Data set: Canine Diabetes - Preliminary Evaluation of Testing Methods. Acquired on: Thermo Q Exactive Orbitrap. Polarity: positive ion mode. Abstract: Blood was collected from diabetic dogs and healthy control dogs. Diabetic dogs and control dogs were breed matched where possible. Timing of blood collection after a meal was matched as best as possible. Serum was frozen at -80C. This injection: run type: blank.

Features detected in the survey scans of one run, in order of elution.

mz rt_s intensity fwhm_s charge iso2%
161.0817 3 4.4e5 1 - -
132.1017 4 5.8e5 1 - -
127.0721 4 5.3e5 1 - -
129.0404 4 5.3e5 1 - -
149.0817 4 4.5e5 1 - -
136.0616 4 3.1e5 1 - -
127.0611 4 2.4e5 1 - -
166.0858 4 2.1e5 1 - -
147.9756 4 2.1e5 1 - -
140.0566 4 2.0e5 1 - -
114.5168 4 1.6e5 1 - -
85.0508 4 1.3e5 1 - -
84.0558 4 1.2e5 1 - -
137.0568 4 1.2e5 1 - -
149.0230 4 1.2e5 1 - -
254.9146 4 5.2e5 1 - -
108.5178 4 5.1e5 1 - -
103.9552 4 3.8e5 1 - -
87.0040 4 3.6e5 1 - -
119.5168 4 2.4e5 1 - -
142.9617 4 2.4e5 1 - -
122.9638 4 2.4e5 1 - -
126.0772 4 2.2e5 1 - -
280.9144 4 1.7e5 1 - -
126.0660 4 1.6e5 1 - -
174.0898 4 1.5e5 1 - -
78.5004 4 1.4e5 1 - -
81.0447 4 5.2e5 2 - -
133.0325 4 3.9e5 1 - -
165.1131 4 3.8e5 1 - -
126.1025 4 3.8e5 1 - -
125.0819 4 3.6e5 1 - -
97.0760 4 3.3e5 2 - -
78.9988 4 3.2e5 1 - -
125.0706 4 3.2e5 1 - -
70.9911 4 3.0e5 1 - -
140.0817 4 2.9e5 1 - -
142.9909 4 2.8e5 1 - -
241.8830 4 2.7e5 1 - -
92.0062 4 2.4e5 1 - -
223.0142 4 2.3e5 1 - -
145.9540 4 2.2e5 1 - -
93.5030 4 2.1e5 1 - -
143.0809 4 2.0e5 1 - -
130.0347 4 1.9e5 1 - -
151.0974 4 1.7e5 1 - -
118.5266 4 1.4e5 1 - -
138.1025 4 1.3e5 1 - -
91.0085 4 5.9e5 1 - -
228.0067 4 5.6e5 1 - -
91.0054 4 5.3e5 1 - -
166.0971 4 5.2e5 1 - -
118.0277 4 4.8e5 1 - -
213.9823 4 4.7e5 1 - -
163.9906 4 4.7e5 1 - -
205.0166 4 4.4e5 1 - -
327.9169 4 4.0e5 1 - -
119.5227 4 3.9e5 1 - -
185.9826 4 3.1e5 1 - -
90.9766 4 2.7e5 6 - -
108.0809 4 2.6e5 1 - -
122.0963 4 2.5e5 1 - -
115.0863 4 2.3e5 1 - -
115.9640 4 2.2e5 2 - -
79.9966 4 2.1e5 1 - -
138.0910 4 2.1e5 1 - -
207.0171 4 1.9e5 1 - -
190.9779 4 1.8e5 1 - -
100.1119 4 1.6e5 2 - -
116.5291 4 1.5e5 1 - -
150.0910 4 1.4e5 1 - -
127.0863 4 8.0e4 6 - -
234.9558 4 5.7e5 1 - -
148.4740 4 5.6e5 1 - -
201.9904 4 5.0e5 1 - -
196.0165 4 4.9e5 1 - -
173.0298 4 4.9e5 2 - -
174.9528 4 4.8e5 1 - -
137.9872 4 4.8e5 2 - -
82.5371 4 4.5e5 10 - -
107.5172 4 4.4e5 1 - -
300.9198 4 4.3e5 1 - -
139.0177 4 4.2e5 3 - -
138.4949 4 4.1e5 1 - -
168.9871 4 4.0e5 1 - -
163.4908 4 3.7e5 1 - -
77.0008 4 3.5e5 1 - -
105.5197 4 3.3e5 1 - -
215.0695 4 3.2e5 1 - -
271.9156 4 2.9e5 1 - -
128.1069 4 2.8e5 17 - -
161.0022 4 2.6e5 1 - -
82.0193 4 2.6e5 1 - -
164.9940 4 2.5e5 3 - -
96.5144 4 2.1e5 1 - -
108.0153 4 2.0e5 1 - -
190.9929 4 1.9e5 4 - -
96.9605 4 1.2e5 2 - -
72.9368 4 1.1e5 1 - -
259.8932 4 8.4e4 1 - -
